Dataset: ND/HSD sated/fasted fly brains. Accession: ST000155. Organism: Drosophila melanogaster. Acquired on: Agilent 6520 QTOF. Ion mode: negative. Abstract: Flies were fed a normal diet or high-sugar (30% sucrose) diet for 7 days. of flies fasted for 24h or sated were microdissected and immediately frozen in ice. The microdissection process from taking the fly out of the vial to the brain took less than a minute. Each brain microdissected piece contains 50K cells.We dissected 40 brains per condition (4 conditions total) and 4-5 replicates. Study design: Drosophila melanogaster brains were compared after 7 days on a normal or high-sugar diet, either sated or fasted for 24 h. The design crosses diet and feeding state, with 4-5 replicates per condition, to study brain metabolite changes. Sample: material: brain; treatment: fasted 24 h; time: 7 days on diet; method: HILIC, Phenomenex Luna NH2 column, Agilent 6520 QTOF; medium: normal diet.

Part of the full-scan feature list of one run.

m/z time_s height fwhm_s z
330.904 1441 1.9e3 52 1
372.963 1441 7.1e2 30 -
285.096 1441 7.0e2 13 -
864.738 1441 6.9e2 44 1
804.771 1441 6.7e2 75 -
432.929 1441 6.7e2 28 -
198.955 1442 9.6e2 9 -
235.918 1442 7.5e2 7 -
559.809 1442 7.3e2 54 -
597.825 1443 7.5e2 7 -
356.851 1443 7.1e2 12 -
134.975 1444 9.6e2 10 -
141.019 1444 8.2e2 14 -
708.776 1444 6.8e2 42 -
431.834 1445 8.5e2 36 -
275.884 1446 7.4e2 9 -
427.005 1447 1.1e3 16 -
378.991 1448 1.1e3 54 -
556.803 1448 7.5e2 11 -
492.801 1448 7.0e2 13 -
735.766 1448 7.0e2 44 -
354.955 1449 1.3e3 75 -
287.912 1449 8.6e2 22 -
314.895 1450 1.1e3 19 -
253.019 1452 9.3e2 78 -
312.979 1452 7.3e2 7 -
343.996 1453 9.0e2 45 -
598.823 1453 7.5e2 15 -
786.759 1453 7.3e2 70 -
374.857 1454 1.4e3 13 -
604.812 1454 7.5e2 11 -
538.803 1454 6.7e2 75 -
543.849 1455 7.0e2 39 -
196.905 1456 1.7e3 19 -
176.977 1456 8.6e2 10 -
699.794 1456 8.6e2 40 -
516.809 1456 7.4e2 19 -
762.766 1457 7.3e2 72 -
544.847 1457 7.2e2 9 -
276.878 1457 7.0e2 4 -
392.857 1458 8.5e2 11 -
371.868 1459 1.4e3 83 -
983.999 1459 8.2e2 18 -
613.781 1459 7.6e2 5 -
640.783 1461 9.8e2 154 -
252.926 1462 1.5e3 11 -
287.911 1462 8.2e2 37 -
559.806 1462 7.3e2 17 -
254.952 1463 9.2e2 14 -
176.979 1463 8.2e2 77 -
337.063 1463 7.1e2 21 -
562.834 1463 7.1e2 22 -
864.732 1463 6.8e2 14 -
339.895 1464 1.4e3 100 -
413.823 1465 1.2e3 7 -
208.070 1465 9.2e2 53 -
537.805 1465 8.7e2 41 -
312.979 1465 6.9e2 19 -
197.039 1466 1.1e3 38 -
233.046 1466 7.8e2 8 -
413.875 1467 1.5e3 9 -
501.838 1467 1.5e3 65 -
332.886 1467 8.9e2 10 -
516.800 1467 8.5e2 11 -
623.821 1467 7.1e2 167 -
353.857 1468 1.5e3 136 -
364.887 1468 7.5e2 14 -
597.829 1469 8.7e2 7 -
658.797 1469 8.2e2 6 -
595.800 1470 1.0e3 22 -
296.883 1470 8.5e2 8 -
381.907 1470 6.7e2 23 -
400.858 1471 8.4e2 19 -
544.846 1471 8.4e2 40 -
143.106 1471 6.9e2 20 -
390.864 1472 1.0e3 38 -
199.001 1472 1.0e3 53 -
134.973 1472 9.6e2 74 -
348.853 1472 8.6e2 18 -
726.790 1472 7.1e2 61 -
956.975 1473 1.6e3 49 -
330.904 1473 1.5e3 22 -
354.956 1473 1.3e3 38 -
275.881 1473 1.1e3 101 -
621.829 1473 9.6e2 27 -
356.995 1473 7.5e2 7 -
340.894 1473 7.1e2 21 -
253.020 1474 8.4e2 15 -
175.955 1474 8.1e2 24 -
554.816 1475 1.1e3 40 -
332.881 1475 7.1e2 6 -
699.795 1476 8.4e2 13 -
212.918 1476 7.9e2 8 -
313.900 1476 7.6e2 12 -
195.937 1477 7.7e2 13 -
198.997 1478 1.0e3 13 -
672.753 1478 7.1e2 22 -
260.919 1479 1.9e3 111 -
314.893 1479 1.3e3 29 -
150.939 1479 1.1e3 43 -
276.881 1479 9.0e2 53 -
613.782 1480 7.4e2 18 -
452.829 1480 7.0e2 8 -
120.038 1480 6.9e2 50 -
399.863 1481 1.5e3 122 -
198.952 1481 1.3e3 29 -
317.888 1481 7.7e2 14 -
416.872 1482 1.6e3 52 -
212.913 1482 1.3e3 10 -
332.888 1482 1.1e3 17 -
152.933 1482 8.8e2 32 -
372.862 1483 1.6e3 7 -
596.814 1483 1.5e3 7 -
700.798 1483 1.4e3 112 -
604.812 1483 7.0e2 59 -
1031.983 1484 7.2e2 28 -
138.936 1485 1.6e3 25 -
622.822 1485 1.4e3 179 -
339.897 1485 1.3e3 18 -
254.952 1485 8.9e2 7 -
381.907 1485 7.4e2 19 -
431.831 1485 7.1e2 11 -
778.772 1485 6.8e2 23 1
354.855 1486 1.6e3 141 1
272.880 1486 1.1e3 12 -
271.877 1486 7.1e2 8 -
96.971 1487 6.8e2 48 -
550.774 1488 7.1e2 17 -
291.085 1489 8.1e2 26 -
196.907 1490 1.9e3 48 -
199.000 1490 1.1e3 9 -
356.848 1490 7.9e2 40 -
330.847 1491 9.9e2 42 -
702.797 1491 6.7e2 52 -
431.837 1492 7.5e2 24 -
432.930 1492 7.2e2 59 -
413.876 1493 1.8e3 8 -
379.906 1493 1.4e3 20 -
499.842 1494 1.5e3 178 -
353.857 1494 1.4e3 54 -
197.040 1494 1.0e3 19 -
840.740 1494 6.7e2 8 -
413.825 1495 1.4e3 8 -
551.818 1495 9.6e2 55 -
337.065 1495 7.6e2 19 -
559.807 1495 7.5e2 24 -
175.954 1495 6.7e2 10 -
317.892 1496 9.1e2 22 -
762.773 1496 7.9e2 15 -
735.768 1496 7.4e2 69 -
276.933 1497 9.1e2 23 -
295.888 1498 8.4e2 85 -
141.017 1498 7.0e2 51 -
459.834 1498 6.7e2 15 -
983.993 1499 8.1e2 14 -
759.769 1500 9.5e2 77 -
432.829 1500 9.5e2 13 -
330.905 1501 1.6e3 22 -
734.770 1501 1.2e3 300 1
150.942 1501 9.7e2 10 -
621.823 1501 8.8e2 58 -
337.059 1501 7.5e2 6 -
313.904 1501 7.1e2 8 -
285.097 1501 6.8e2 13 -
176.047 1503 1.3e3 23 -
701.797 1503 8.3e2 180 -
408.871 1503 6.6e2 8 -
252.923 1504 1.5e3 21 -
452.823 1504 8.9e2 22 -
838.744 1504 8.8e2 143 -
708.773 1504 8.1e2 23 -
343.995 1504 6.6e2 36 -
379.913 1505 9.4e2 10 -
339.899 1506 1.1e3 16 -
198.955 1506 1.0e3 30 -
233.044 1506 8.8e2 11 -
255.233 1507 9.5e2 38 -
168.961 1508 1.1e3 11 -
354.955 1509 1.4e3 13 -
379.909 1509 1.1e3 85 -
431.832 1509 8.9e2 22 -
332.884 1509 8.9e2 22 -
235.920 1509 7.9e2 10 -
630.791 1509 7.5e2 98 -
314.897 1510 1.3e3 19 -
291.085 1510 7.3e2 13 -
413.856 1511 1.8e3 19 -
339.893 1511 1.1e3 6 -
554.815 1511 9.7e2 33 -
197.038 1511 9.3e2 29 -
516.805 1511 7.8e2 9 -
544.840 1511 7.7e2 9 -
613.784 1511 7.1e2 31 -
392.853 1511 7.0e2 14 -
254.956 1512 9.6e2 17 -
597.825 1514 7.6e2 9 -
521.845 1514 7.1e2 20 -
362.896 1514 6.9e2 37 -
150.939 1515 1.1e3 38 -
544.849 1515 8.8e2 7 -
